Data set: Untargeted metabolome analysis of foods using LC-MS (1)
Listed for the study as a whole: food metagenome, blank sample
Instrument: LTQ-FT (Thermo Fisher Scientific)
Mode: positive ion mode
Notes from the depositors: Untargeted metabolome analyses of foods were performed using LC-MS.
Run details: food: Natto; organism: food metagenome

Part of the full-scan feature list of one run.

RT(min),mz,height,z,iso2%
94.10,1096.713,2.7e5,1,27
94.10,1134.670,1.3e5,1,-
94.10,1024.655,1.3e5,1,20
94.40,611.475,3.7e5,1,9
94.45,344.279,2.8e5,1,-
94.50,634.454,1.3e5,1,6
94.88,590.427,1.4e5,1,8
95.05,1042.643,2.0e5,1,20
95.12,1066.704,1.5e5,-,-
95.18,546.400,1.5e5,1,9
95.25,641.485,4.7e5,1,9
95.39,980.630,2.2e5,1,20
95.45,344.279,2.8e5,1,-
95.50,1052.687,3.3e5,1,-
95.50,1058.632,1.6e5,1,28
95.50,1074.609,1.5e5,1,-
95.50,502.374,1.4e5,1,7
95.55,1026.616,4.6e5,1,23
95.72,1076.687,2.4e5,1,21
95.72,1092.659,2.1e5,1,27
95.77,1071.737,5.8e5,1,21
95.77,1085.750,2.1e5,1,-
95.85,1006.646,1.4e5,1,20
95.93,695.344,2.7e5,1,13
95.93,1070.640,1.5e5,-,-
96.08,1025.680,2.7e5,-,-
96.08,1016.628,2.1e5,1,20
96.08,1032.602,1.9e5,1,24
96.21,1024.656,1.7e5,-,-
96.31,1026.614,4.8e5,1,26
96.31,1052.688,1.4e5,-,-
96.60,1150.701,2.1e5,1,30
96.60,1134.726,2.0e5,1,24
96.65,1094.734,1.3e6,1,24
96.65,1129.771,8.1e5,1,23
96.65,1143.788,4.2e5,1,24
96.65,1112.741,3.7e5,1,23
96.70,1038.673,2.2e5,1,27
96.76,1022.640,2.6e5,1,-
96.76,1025.680,2.2e5,-,-
96.76,1016.628,2.1e5,1,18
96.76,1032.601,2.0e5,1,24
96.76,981.636,1.4e5,-,-
96.82,358.295,2.1e5,1,-
96.87,403.233,1.6e5,1,-
96.87,655.347,1.3e5,1,-
96.93,1110.728,8.1e5,1,-
96.93,1127.756,3.7e5,1,-
96.93,1141.771,2.3e5,1,-
96.93,364.285,2.0e5,1,-
96.99,1148.685,2.4e5,1,-
96.99,1132.709,1.8e5,1,-
97.19,579.293,1.5e5,1,7
97.26,370.295,2.4e5,1,-
97.26,597.304,1.7e5,1,-
97.41,625.490,3.0e5,1,8
97.41,980.630,2.8e5,1,20
97.56,352.285,2.5e5,1,-
97.56,1054.703,2.3e5,1,-
97.63,1022.675,1.9e5,1,20
97.70,520.269,1.9e5,1,6
97.70,506.254,1.5e5,1,-
97.85,358.295,9.3e5,1,3
97.91,806.535,1.9e5,1,14
98.13,324.290,3.6e5,1,2
98.28,655.501,1.5e5,1,-
98.37,1050.673,8.8e5,1,28
98.37,1036.694,1.3e5,1,-
98.46,1020.662,5.0e5,1,-
98.46,1041.631,4.3e5,1,17
98.54,994.647,9.7e5,1,19
98.54,1030.646,2.6e5,1,-
98.75,1039.709,1.1e6,-,-
98.75,1041.611,2.6e5,-,-
98.82,1054.728,1.5e5,-,-
98.82,1018.455,1.4e5,-,-
98.89,1007.651,1.3e5,-,-
98.99,1110.760,4.2e5,1,-
98.99,1008.407,3.6e5,-,-
98.99,1095.739,2.0e5,1,30
98.99,1009.039,1.7e5,-,-
99.14,1040.722,5.6e5,-,-
99.14,1053.725,2.5e5,-,-
99.23,1046.621,2.9e5,1,-
99.23,1068.724,2.2e5,1,-
99.23,1139.764,2.0e5,1,-
99.37,384.311,4.6e5,1,-
99.37,1024.694,4.3e5,-,-
99.37,355.285,1.5e5,-,-
99.46,1164.718,2.5e5,1,34
99.46,1148.742,1.7e5,1,24
99.53,1143.788,1.2e6,1,23
99.53,1157.805,7.9e5,1,23
99.83,1124.746,1.3e6,1,61
99.83,1141.774,5.3e5,1,-
99.83,1052.690,2.0e5,1,-
99.89,1155.789,3.2e5,1,-
99.96,1026.697,2.5e5,1,-
99.96,1032.603,2.2e5,1,22
99.96,1016.629,2.1e5,1,15
100.03,467.327,1.7e5,1,-
100.16,1039.706,6.8e5,-,-
100.16,1046.617,4.7e5,1,26
100.16,1030.644,4.1e5,1,-
100.16,1139.757,2.3e5,1,-
100.16,1041.598,1.3e5,-,-
100.30,1036.692,1.0e6,1,24
100.30,1068.723,6.5e5,1,-
100.30,1085.753,2.0e5,1,-
100.30,1099.763,1.8e5,1,-
100.30,1067.733,1.8e5,-,-
100.30,1153.776,1.7e5,1,-
100.38,1060.634,4.3e5,1,35
100.38,1044.656,3.8e5,1,-
100.38,639.508,3.0e5,1,-
100.38,694.497,1.5e5,1,16
100.47,372.311,4.4e5,1,-
100.47,496.340,1.5e5,-,-
100.55,1052.690,1.9e5,-,-
100.55,1041.611,1.4e5,-,-
100.55,1072.629,1.3e5,-,-
100.72,1092.603,1.4e5,-,-
100.72,1076.632,1.4e5,1,-
100.80,1039.706,6.9e5,-,-
101.03,1109.754,5.6e5,1,-
101.03,1023.332,1.4e5,-,-
101.03,1023.090,1.3e5,-,-
101.03,1022.291,1.3e5,-,-
101.08,1022.983,1.9e5,-,-
101.08,1021.684,1.4e5,2,-
101.25,280.264,3.8e5,-,-
101.31,1082.740,3.8e5,1,-
101.31,1153.779,3.0e5,-,-
101.31,1060.637,2.8e5,1,-
101.38,1038.710,4.5e5,-,-
101.38,1069.749,1.3e5,-,-
101.60,1109.751,4.1e5,1,-
101.60,1095.740,1.7e5,1,41
101.60,1122.771,1.7e5,-,-
101.60,994.647,1.6e5,-,-
101.66,1040.712,8.4e5,1,-
101.66,1030.645,1.5e5,1,-
101.72,1139.762,2.4e5,1,-
102.00,300.290,1.8e5,1,-
102.15,1048.704,2.2e5,1,-
102.15,1046.621,2.1e5,-,-
102.15,1030.646,1.7e5,-,-
102.20,1034.683,1.3e5,-,-
102.27,1044.656,4.4e5,-,-
102.27,666.603,2.0e5,-,-
102.27,643.589,1.4e5,-,-
102.34,1167.793,9.7e5,1,22
102.34,1074.653,8.0e5,1,25
102.34,1058.678,7.8e5,1,-
102.34,1348.986,7.1e5,1,44
102.34,1153.776,4.6e5,1,27
102.34,1055.743,2.6e5,-,-
102.42,1081.754,1.1e6,1,24
102.42,1037.423,2.4e5,-,-
102.42,1037.014,2.0e5,-,-
102.42,1109.782,1.7e5,-,-
102.42,1037.273,1.6e5,-,-
102.42,1036.298,1.5e5,-,-
102.42,1038.108,1.3e5,-,-
102.46,1123.767,9.8e5,1,34
102.83,1123.767,8.7e5,1,-
102.83,1109.776,1.4e5,-,-
102.94,1167.793,2.1e5,1,30
102.99,1058.678,3.0e5,1,-
103.09,1153.782,1.8e5,1,29
103.14,1044.661,1.7e5,1,17
103.14,1060.638,1.7e5,1,-
103.31,1123.765,1.1e6,1,25
103.31,1109.751,4.2e5,1,27
103.37,1151.797,3.3e5,1,-
103.42,1095.767,3.4e5,1,23
103.49,1141.812,1.6e5,1,-
103.49,1008.660,1.5e5,1,-
103.77,1167.793,1.8e5,1,25
103.89,1058.678,5.9e5,1,23
103.89,1074.652,4.7e5,1,28
104.15,1072.689,3.7e5,1,-
104.15,1088.665,3.1e5,1,28
104.25,1095.767,7.2e5,1,-
104.47,1123.767,4.8e5,1,24
104.66,1022.676,6.9e5,1,19
104.72,1058.678,5.9e5,1,22
104.72,1074.652,4.6e5,1,27
104.72,1167.791,1.4e5,1,23
104.78,688.537,2.6e5,1,24
104.78,674.522,2.1e5,1,16
104.86,1072.691,1.0e6,1,-
104.86,1088.664,7.6e5,1,26
104.86,1097.777,1.9e5,1,-
105.00,282.279,8.4e5,-,-
105.00,1064.725,4.6e5,1,-
